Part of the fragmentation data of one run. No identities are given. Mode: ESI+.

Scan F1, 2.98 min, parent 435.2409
70.0603 75
72.0755 24
74.0540 24
84.0388 28
84.0755 29
86.0927 17
102.0501 44
110.0674 75
113.0686 12
120.0766 17
129.0998 31
130.0844 12
136.0756 13
140.0677 28
141.1010 12
147.1106 27
155.0809 16
159.0737 15
168.0646 12
169.0942 22
173.0928 13
183.1478 45
185.0887 19
195.0772 13
203.1021 100
211.1437 28
215.1405 20
227.1026 13
231.0968 39
244.1653 73
245.1692 13
325.1864 26
341.1853 16
354.1701 12
358.2117 21
396.2255 12

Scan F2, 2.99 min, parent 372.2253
70.0597 6
72.0750 6
84.0412 8
84.0757 33
86.0919 15
87.0505 5
110.0683 8
113.0686 6
120.0758 5
129.0991 100
130.1024 6
136.0740 10
141.0628 6
147.1091 4
158.0892 8
195.1127 6
197.1648 5
200.1372 9
223.1111 4
228.1332 8
240.1337 12
246.1438 4
258.1472 4

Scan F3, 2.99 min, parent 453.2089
70.0596 26
84.0395 19
84.0770 28
86.0916 45
102.0507 13
110.0671 52
113.0679 22
116.0631 11
120.0778 100
129.0985 50
136.0737 50
141.0615 10
155.1148 24
156.0747 17
158.0924 15
159.0755 16
165.0537 17
166.0854 23
171.1097 10
173.1271 11
175.1157 13
177.1005 41
182.0813 17
183.1127 17
185.1281 11
187.0690 11
201.1227 10
205.0970 17
215.1364 14
223.1107 10
240.1370 16
241.1335 10
244.1263 17
255.1470 30
272.1695 12
343.2083 18

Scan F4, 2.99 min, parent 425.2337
70.0597 32
72.0764 9
74.0547 11
84.0401 30
84.0767 23
86.0917 29
101.0652 9
102.0511 27
103.0514 8
110.0664 15
113.0675 12
120.0772 100
126.0515 8
129.0996 80
136.0749 16
141.0995 8
143.0781 32
155.0816 12
166.0855 28
167.0786 16
177.1008 45
178.1030 9
183.1481 22
186.1213 16
187.1060 9
191.0818 18
195.0769 15
201.0881 31
202.0851 8
203.1011 11
211.1433 9
213.1215 28
219.0780 11
226.1210 9
231.0937 12
310.1767 10

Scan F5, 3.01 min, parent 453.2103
70.0600 35
84.0389 13
84.0775 13
86.0915 55
101.0664 11
110.0682 38
116.0665 9
120.0772 100
126.0496 11
127.0797 9
129.0985 65
136.0726 33
156.0739 11
157.1314 30
159.0777 16
165.0499 13
166.0866 10
173.1276 11
175.1163 17
177.0993 50
182.0804 42
185.1250 13
193.0956 11
205.0933 10
215.1390 9
223.1078 19
226.1167 18
230.1436 9
240.1380 20
255.1430 24
269.1134 28
270.1144 11
272.1697 9
339.2073 11
343.2094 12
344.2175 9

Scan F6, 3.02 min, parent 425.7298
70.0602 49
72.0754 20
84.0392 23
84.0763 34
86.0919 87
102.0504 28
110.0681 64
112.0798 15
118.0811 20
120.0781 100
126.0542 18
127.0845 13
129.0997 93
130.0457 14
136.0732 49
138.0901 14
143.0780 63
144.0838 17
150.0578 12
155.0799 18
166.0842 23
172.0652 13
173.1279 14
177.1001 52
183.1498 14
187.1070 13
189.0873 13
191.0845 16
201.0872 23
205.1154 12
213.0860 12
213.1220 41
214.1283 12
226.1191 19
231.1106 14
310.1746 12

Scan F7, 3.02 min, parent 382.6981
70.0599 26
74.0546 10
83.0567 9
84.0393 19
84.0760 38
86.0922 42
88.0350 11
102.0507 15
104.0492 29
110.0672 86
113.0660 17
116.0673 10
120.0770 30
129.0992 100
136.0732 39
139.0851 10
156.0740 10
166.0558 9
167.0832 9
176.0801 30
178.1345 12
200.1336 9
202.0881 15
215.1382 15
221.1025 50
222.1134 12
223.1542 27
226.1581 12
240.1346 23
249.0988 29
254.1492 16
255.1496 11
258.1443 9
266.1310 8
282.1400 7
286.1417 9

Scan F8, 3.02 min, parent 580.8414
70.0597 16
84.0763 28
86.0924 18
102.0523 13
110.0681 27
113.0664 10
115.0831 13
116.0653 9
120.0762 10
126.0882 17
127.0832 10
129.0988 100
130.0463 9
130.1021 9
136.0739 14
155.0807 11
159.0881 8
173.0895 9
186.0869 7
186.1230 22
213.1202 8
217.0817 10
226.1133 8
227.1037 14
231.0984 9
231.1246 9
240.1331 18
243.1441 10
252.1461 10
300.1672 8
332.1858 8
339.2027 7
341.2257 7
387.2975 10
428.2602 8
468.2522 11

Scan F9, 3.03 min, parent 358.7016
70.0590 32
72.0761 19
84.0404 33
84.0754 43
86.0915 81
102.0515 37
110.0686 27
112.0836 13
115.0830 10
116.0675 62
118.0826 9
120.0759 25
129.0603 15
129.1000 36
132.0986 12
136.0738 13
141.0623 13
155.0793 10
157.0916 9
170.1147 14
173.0891 13
182.1259 11
183.1113 22
197.1267 40
199.1052 14
201.0852 9
209.0883 8
213.1237 9
215.1378 100
226.1181 8
243.1325 9
251.1148 9
258.1546 11
269.1258 22
286.1512 8
357.1916 24

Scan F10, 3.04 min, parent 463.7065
70.0597 26
74.0561 12
84.0391 36
84.0766 61
86.0922 39
102.0497 32
104.0472 15
110.0673 39
112.0831 21
113.0670 20
115.0813 12
120.0779 35
126.0882 29
129.0992 100
133.0271 13
136.0726 80
141.0993 11
150.0545 40
155.0759 16
173.0919 15
173.1242 12
185.0913 15
186.1239 13
187.1062 16
208.1066 16
209.1359 12
215.1380 21
221.1010 12
231.0961 13
241.1289 22
269.1251 17
286.1495 26
303.1775 14
386.2158 19
387.2985 15
414.2082 47

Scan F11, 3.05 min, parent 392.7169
70.0605 7
84.0416 5
84.0774 13
86.0919 18
102.0520 5
103.0508 6
110.0667 16
112.0830 5
115.0834 8
116.0668 15
120.0776 100
121.0811 15
129.0999 31
130.0857 4
136.0731 18
143.1145 4
159.0898 6
165.0995 33
166.1039 6
183.1118 4
186.0913 5
187.1048 5
203.0996 6
215.1394 4
226.1185 11
227.1037 10
242.0803 9
259.1066 5
274.1213 6
276.1310 11
309.1842 5
371.2020 5

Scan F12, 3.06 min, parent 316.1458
70.0589 9
72.0748 26
84.0394 11
84.0752 23
86.0922 47
87.0521 5
102.0499 7
110.0678 100
111.0687 7
112.0820 5
113.0698 5
116.0676 13
118.0814 7
120.0775 57
121.0812 7
128.1054 6
129.0993 39
136.0780 11
147.1101 8
157.0957 9
159.1099 12
173.1261 44
174.1289 5
190.0603 8
207.0917 5
225.0985 7
235.0830 16
236.0648 9
253.0934 11
262.0905 7
263.0755 7
287.0772 17
290.0889 7
305.0907 22
308.0992 42
309.0995 8

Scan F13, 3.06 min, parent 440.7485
70.0602 21
72.0762 10
84.0396 10
84.0759 57
86.0910 25
110.0675 100
112.0837 11
115.0833 12
116.0669 10
120.0772 21
127.0830 13
129.0998 61
136.0721 37
137.0754 8
143.1156 8
145.0585 17
147.1123 10
155.0822 11
156.0759 9
159.0907 11
167.0877 16
173.0563 9
178.0640 10
185.0922 15
187.1056 9
195.0838 17
198.0846 10
209.0983 10
213.0865 15
217.0827 11
231.0983 8
294.1777 12
308.1720 16
314.1364 9
391.2478 8
436.2601 11

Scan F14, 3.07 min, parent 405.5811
70.0602 47
72.0752 12
84.0394 9
84.0760 74
85.0782 7
86.0918 47
102.0504 6
110.0666 27
112.0836 11
115.0822 7
120.0782 26
129.0987 100
130.1039 6
136.0748 14
141.0986 8
143.1176 7
152.1423 6
155.1157 14
157.1307 7
159.0872 7
177.1012 11
197.1649 19
199.1064 13
199.1792 11
201.1214 8
203.1024 46
224.1726 6
225.1584 7
226.1576 5
227.1031 9
251.1108 8
268.1754 11
269.1228 6
285.2280 8
293.1467 10
395.2157 8

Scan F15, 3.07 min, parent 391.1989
70.0602 26
72.0783 10
84.0402 19
84.0763 58
86.0915 66
99.0513 6
102.0511 14
110.0686 39
112.0828 10
115.0841 9
116.0674 21
120.0776 100
129.0666 9
129.0993 66
130.1033 10
131.0455 7
131.0834 8
132.1003 9
136.0721 15
143.1157 9
155.0794 7
159.0865 10
165.0997 35
166.1057 8
169.0995 9
186.1214 9
188.0676 9
195.0808 7
197.1022 6
197.1261 20
201.1229 8
209.0908 7
226.1155 14
227.0978 11
240.1377 9
242.0857 11

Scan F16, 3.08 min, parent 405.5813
70.0601 60
72.0762 6
74.0542 9
84.0392 15
84.0766 81
86.0919 65
102.0509 19
110.0669 33
112.0816 11
120.0773 57
121.0781 11
129.0989 100
130.0878 6
130.1044 8
136.0731 23
141.0995 8
145.0963 11
155.1134 7
173.0897 9
177.0994 14
187.1427 8
197.1655 16
199.1799 8
203.1024 48
214.1879 8
226.1192 10
240.1326 7
241.1294 9
244.1337 7
251.1145 8
264.0798 7
268.1747 7
269.1231 12
285.2333 7
286.1530 8
395.2157 8

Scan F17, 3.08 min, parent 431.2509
70.0595 9
72.0766 10
84.0390 15
84.0761 27
86.0927 100
87.0952 7
102.0507 40
110.0687 19
113.0673 6
117.0619 11
118.0837 30
120.0761 13
129.0983 49
130.1041 6
136.0724 16
145.0591 11
155.0796 10
157.1315 58
158.1346 9
173.0887 60
174.0882 13
183.1109 65
185.0540 8
185.1266 36
186.1297 7
201.0865 54
201.1250 8
202.0855 9
215.1375 6
216.1330 8
229.1168 94
229.1501 11
230.1209 13
247.1308 7
314.1704 8
318.1670 9

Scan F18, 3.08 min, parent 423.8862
70.0583 24
72.0762 19
84.0392 20
84.0757 40
86.0912 100
88.0365 10
110.0669 91
112.0838 10
113.0678 34
115.0448 9
118.0841 10
120.0777 19
126.0540 11
127.0842 11
129.0649 9
129.0993 65
136.0735 34
141.1009 9
150.0580 22
159.0746 16
161.0739 20
173.0879 11
183.1493 12
185.0917 12
186.1246 11
197.1043 20
200.1389 9
209.0985 12
213.1231 26
215.1393 13
225.0974 14
226.1175 16
233.1156 10
268.1348 9
310.1738 11
311.1446 12

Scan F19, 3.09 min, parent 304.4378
70.0591 28
72.0757 8
84.0401 10
84.0760 100
86.0917 34
102.0498 9
110.0666 29
111.0721 9
112.0834 12
115.0846 7
120.0781 29
129.0995 62
130.0614 7
130.0843 7
130.1062 7
132.1010 7
136.0718 10
141.0996 9
143.1161 9
155.1137 7
157.1044 5
157.1304 19
158.1373 6
197.1012 6
197.1268 6
197.1668 12
199.1038 5
200.1505 6
214.1896 7
215.1937 5
223.1558 11
224.1741 6
227.1115 7
241.1318 5
249.1323 5
269.1216 6

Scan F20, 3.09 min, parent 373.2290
70.0591 13
72.0764 8
84.0398 26
84.0759 43
85.0789 10
86.0912 69
87.0953 7
101.0660 7
101.1039 7
102.0483 10
110.0666 20
112.0791 9
113.0683 8
115.0834 12
116.0689 11
120.0768 27
129.0996 100
130.0829 11
130.1014 14
132.0973 12
136.0727 10
150.0554 9
157.1303 20
159.0879 8
159.1136 7
167.0858 9
185.1293 17
197.1293 10
201.1225 19
212.1380 9
223.1313 8
226.1189 8
240.1332 11
243.1692 8
258.1487 9
260.1970 9

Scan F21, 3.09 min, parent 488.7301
70.0591 35
72.0753 14
84.0401 23
84.0755 38
86.0912 100
101.0671 11
102.0509 36
110.0670 35
115.0841 11
118.0830 18
120.0775 84
129.0989 78
130.1050 16
132.0978 18
136.0727 18
141.1014 13
155.0792 13
158.0895 11
159.0726 11
171.1137 15
173.0894 15
173.1279 14
183.1134 19
187.0697 19
187.1103 13
189.1251 13
197.1267 22
201.1245 11
209.0911 23
212.1398 11
215.1373 38
226.1196 16
229.1177 39
229.1530 26
243.1344 30
245.1875 28

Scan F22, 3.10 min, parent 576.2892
70.0598 23
84.0406 9
84.0755 22
86.0922 46
110.0677 100
116.0644 11
118.0837 9
127.0860 9
129.0988 44
130.0849 14
136.0728 15
147.1110 18
158.0935 11
173.1272 17
183.1114 13
185.0902 16
186.1241 8
187.1425 9
201.1238 35
213.0860 19
213.1198 11
214.1228 9
217.0809 12
219.1324 15
229.1179 22
234.1443 12
245.0730 11
263.1068 15
266.1154 11
320.1716 27
321.1786 25
348.1654 35
353.1477 10
371.1594 22
456.2480 11
576.2921 14

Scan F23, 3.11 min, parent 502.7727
70.0606 52
72.0748 21
84.0408 53
84.0765 24
86.0915 74
101.0669 72
110.0657 41
116.0689 17
118.0830 26
120.0765 25
129.0992 43
136.0732 21
155.0796 33
157.1308 84
172.1061 21
182.0921 20
185.1271 33
185.1649 53
187.1066 100
189.1201 21
197.1269 20
200.1034 27
201.1172 17
213.1605 50
215.1406 27
227.1080 17
229.1531 57
263.1405 17
280.1634 33
288.1553 23
299.1743 26
300.1579 24
313.1877 25
345.1894 18
446.2368 31
474.2315 28

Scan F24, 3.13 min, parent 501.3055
70.0608 12
72.0752 14
84.0394 20
84.0764 6
86.0921 38
101.0674 32
110.0668 15
118.0825 15
129.0994 18
154.0937 6
155.0792 19
157.1304 39
172.1065 8
181.0981 7
182.0919 6
185.1261 21
185.1635 47
187.1059 100
188.1097 10
189.1222 10
197.1253 6
199.1079 7
213.1598 35
215.1374 8
229.1539 6
270.1441 6
280.1657 10
288.1569 15
299.1719 21
300.1635 6
313.1893 18
317.1844 8
345.1898 9
384.2260 6
446.2329 8
474.2360 10

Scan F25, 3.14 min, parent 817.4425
70.0603 14
102.0511 6
110.0682 7
115.0845 7
129.0990 6
136.0703 8
157.0952 8
173.0900 6
185.0970 7
187.1054 6
201.1238 12
215.1369 13
218.0902 6
226.1195 11
227.1043 6
228.1027 9
229.1189 6
231.0962 8
244.0909 8
244.1215 7
269.1323 6
310.1766 13
340.1331 6
356.1933 7
363.1676 7
364.1822 6
441.2143 9
458.2367 8
459.2247 6
488.9348 7
573.2464 6
587.2752 6
718.3716 8
719.3894 7
815.4202 6
817.4408 100

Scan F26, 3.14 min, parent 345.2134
70.0602 22
72.0750 14
84.0755 19
86.0918 100
87.0513 13
98.0188 10
102.0474 8
110.0683 21
113.1037 7
115.0473 8
116.0661 27
118.0837 14
120.0771 19
127.0835 10
129.0997 32
132.0989 10
136.0736 10
138.0865 7
141.0990 32
143.1177 6
152.0673 12
155.1168 18
156.1005 9
166.0819 8
169.0937 13
173.0908 9
183.1108 28
186.1194 6
187.1062 26
198.0759 11
200.1378 29
201.1232 83
215.1021 14
229.1196 7
230.1126 9
232.1371 7

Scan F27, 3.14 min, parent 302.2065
70.0592 10
72.0757 20
84.0391 5
84.0763 20
86.0918 100
87.0948 7
110.0681 17
112.0839 10
113.0677 5
115.0823 7
116.0680 4
120.0756 16
129.0994 15
130.0784 4
136.0710 7
137.0721 4
143.1156 37
147.1129 5
157.1313 29
171.1119 5
189.1223 7
197.1049 5
197.1287 7
201.1223 7
225.1717 4
231.1682 4
241.1319 6
253.1647 4

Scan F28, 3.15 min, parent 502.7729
70.0604 38
72.0752 17
74.0544 17
84.0396 40
84.0757 12
86.0921 72
101.0666 51
110.0670 16
115.0832 9
118.0823 28
129.0998 23
154.0948 10
155.0781 20
157.1315 50
171.1120 13
172.1056 12
182.0921 12
185.1286 16
185.1633 40
187.1063 100
188.1101 12
189.1220 15
200.1039 16
213.1597 24
215.1405 9
227.1114 9
242.1495 11
280.1628 12
288.1549 13
299.1725 31
313.1889 19
328.1621 10
345.1876 21
446.2344 16
458.2724 9
474.2326 22

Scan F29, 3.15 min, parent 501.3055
70.0598 15
72.0755 7
84.0397 27
86.0919 48
101.0671 34
102.0505 8
110.0691 13
118.0828 23
127.0825 8
129.0990 22
155.0799 18
157.1311 37
158.1342 7
171.1124 9
185.1274 19
185.1630 43
187.1065 100
188.1090 8
189.1212 9
200.1017 10
213.1601 23
227.1136 10
229.1531 8
242.1470 9
280.1626 13
288.1543 17
299.1708 24
313.1891 19
314.2060 7
317.1843 7
328.1667 8
345.1882 13
446.2369 13
457.2096 9
458.2759 7
474.2323 19

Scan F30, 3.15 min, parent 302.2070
70.0587 9
72.0762 17
84.0407 12
84.0762 13
86.0918 100
87.0954 6
100.0721 5
110.0671 7
115.0839 9
118.0848 6
120.0771 20
129.0982 28
130.0822 9
132.0971 7
136.0724 14
141.0979 5
143.1161 35
144.1201 8
147.1074 6
157.1319 32
158.1338 6
173.1262 9
175.1222 5
185.1000 6
185.1265 10
189.1227 13
197.0998 7
201.1235 7
231.1726 6
241.1338 5
243.1353 7
253.1648 7
260.1954 5
287.1405 5
288.2042 5

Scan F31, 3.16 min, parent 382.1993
70.0593 9
84.0371 7
84.0757 17
86.0917 50
87.0505 11
88.0351 5
110.0677 19
120.0759 11
123.0398 5
127.0845 14
128.1057 7
129.0988 25
136.0734 53
147.1111 5
159.1098 5
165.0533 12
173.1267 100
174.1304 10
182.0808 14
201.1240 9
202.1284 5
215.1428 5

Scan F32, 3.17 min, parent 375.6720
70.0601 19
72.0759 12
84.0404 42
84.0759 69
86.0920 59
87.0511 7
88.0340 23
91.0485 8
99.0527 8
102.0506 15
104.0494 15
110.0669 28
112.0828 12
120.0768 36
127.0834 13
129.0985 100
130.0623 7
130.0986 7
132.1008 8
138.0899 8
141.1005 7
147.1112 7
155.1172 11
166.0842 7
171.0749 10
175.1170 7
183.1138 9
185.0548 20
199.1064 8
203.0640 11
209.0937 11
226.1098 9
226.1310 14
240.1320 20
258.1485 11
260.1987 24

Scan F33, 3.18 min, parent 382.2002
70.0606 9
72.0740 6
84.0405 6
84.0771 11
86.0922 41
87.0503 8
87.0960 5
102.0519 4
110.0677 14
115.0809 5
119.0446 4
120.0773 12
127.0829 12
128.1030 4
129.0995 23
130.0822 6
136.0740 43
141.1028 5
155.0832 5
165.0542 12
166.0552 4
173.0855 4
173.1279 100
174.1327 7
182.0816 8
223.1154 5
226.1210 5
295.1673 4

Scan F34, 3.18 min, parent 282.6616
70.0602 9
72.0742 5
84.0379 6
84.0750 8
86.0914 14
93.0651 5
102.0488 8
103.0495 14
110.0667 35
112.0845 7
113.0701 5
115.0841 6
120.0781 100
121.0803 13
129.0983 15
132.0984 4
136.0762 4
158.0938 7
175.1165 13
185.1081 5
197.1036 8
214.1254 5
219.1182 4
227.1001 4
229.1506 6
269.1239 8
271.1781 16

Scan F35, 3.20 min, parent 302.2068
70.0600 6
72.0756 10
84.0398 10
84.0766 13
86.0916 100
87.0958 4
98.0564 5
110.0685 8
118.0798 5
120.0775 9
129.1001 26
130.0611 8
130.0829 7
132.0788 13
143.1146 9
144.0779 9
146.0585 7
147.1097 6
157.1319 46
159.0900 39
170.0594 7
173.1289 7
175.1195 5
185.1261 6
188.0690 33
189.1216 7
201.1210 5
205.0976 5
231.1702 4
240.1335 4
241.1276 4

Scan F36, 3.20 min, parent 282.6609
70.0598 17
72.0761 5
84.0739 8
86.0926 8
103.0496 12
110.0679 16
112.0812 10
116.0675 7
120.0779 100
121.0803 7
129.0616 5
129.0995 10
175.1147 10
197.0978 5
269.1237 8
271.1763 9

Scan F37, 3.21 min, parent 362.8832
70.0600 41
72.0742 9
74.0538 11
84.0407 20
84.0760 34
86.0913 100
87.0966 6
98.0562 6
102.0514 9
104.0523 9
110.0676 24
112.0827 10
115.0804 8
116.0667 10
120.0766 49
129.0986 47
131.0536 6
136.0728 22
140.0789 7
141.1015 8
147.1163 10
157.1057 7
157.1315 16
167.1138 7
169.0982 6
185.1265 8
187.1418 7
195.1161 9
199.1066 13
227.1018 10
244.1323 10
268.1779 14
269.1234 7
285.1648 6
286.1843 7
310.1759 13

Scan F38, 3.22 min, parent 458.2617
70.0602 30
72.0755 13
84.0759 8
86.0922 16
110.0672 8
129.0996 11
136.0734 5
145.0588 8
173.1266 4
215.1379 100
216.1404 14

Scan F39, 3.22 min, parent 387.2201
70.0607 33
72.0753 15
84.0388 14
84.0766 30
86.0923 100
88.0327 10
102.0534 11
110.0668 74
111.0694 9
112.0825 9
113.0670 8
115.0847 15
120.0775 17
129.0992 46
130.0835 7
131.0798 11
136.0748 18
141.0644 9
141.1010 18
143.1145 15
157.1089 8
157.1301 9
167.0862 8
169.1007 12
171.1108 14
181.1042 10
185.0934 14
185.1248 8
199.1058 13
209.0968 10
211.1189 22
226.1162 8
227.1024 13
240.1331 9
241.1252 12
251.1130 8

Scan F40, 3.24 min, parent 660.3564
70.0593 21
84.0408 17
86.0928 24
101.0670 58
129.0981 14
155.0791 29
161.0869 14
173.0909 22
185.0913 23
195.0751 16
197.1282 34
201.1223 35
212.1020 50
215.1378 100
225.1231 25
229.1174 19
230.1136 32
238.1163 46
243.1333 16
256.1286 66
257.1287 14
301.1493 17
310.1850 25
327.2083 21
337.1878 20
353.1841 26
355.1994 45
371.1931 41
400.2192 23
436.2197 20
454.2342 17
454.2629 14
472.2745 51
473.2829 15
525.2705 22
658.4151 24

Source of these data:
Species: Homo sapiens
MS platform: maXis
Preparation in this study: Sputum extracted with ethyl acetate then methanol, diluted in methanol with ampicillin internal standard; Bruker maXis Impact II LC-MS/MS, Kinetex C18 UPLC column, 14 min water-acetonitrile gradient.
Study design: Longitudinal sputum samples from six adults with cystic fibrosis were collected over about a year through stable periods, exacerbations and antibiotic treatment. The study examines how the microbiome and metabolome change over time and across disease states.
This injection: method: Bruker maXis Impact II, C18 reversed-phase LC-MS/MS; clinical group: cystic fibrosis; material: sputum; extract: ethyl acetate and methanol
Study: Longitudinal CF Sputum Samples
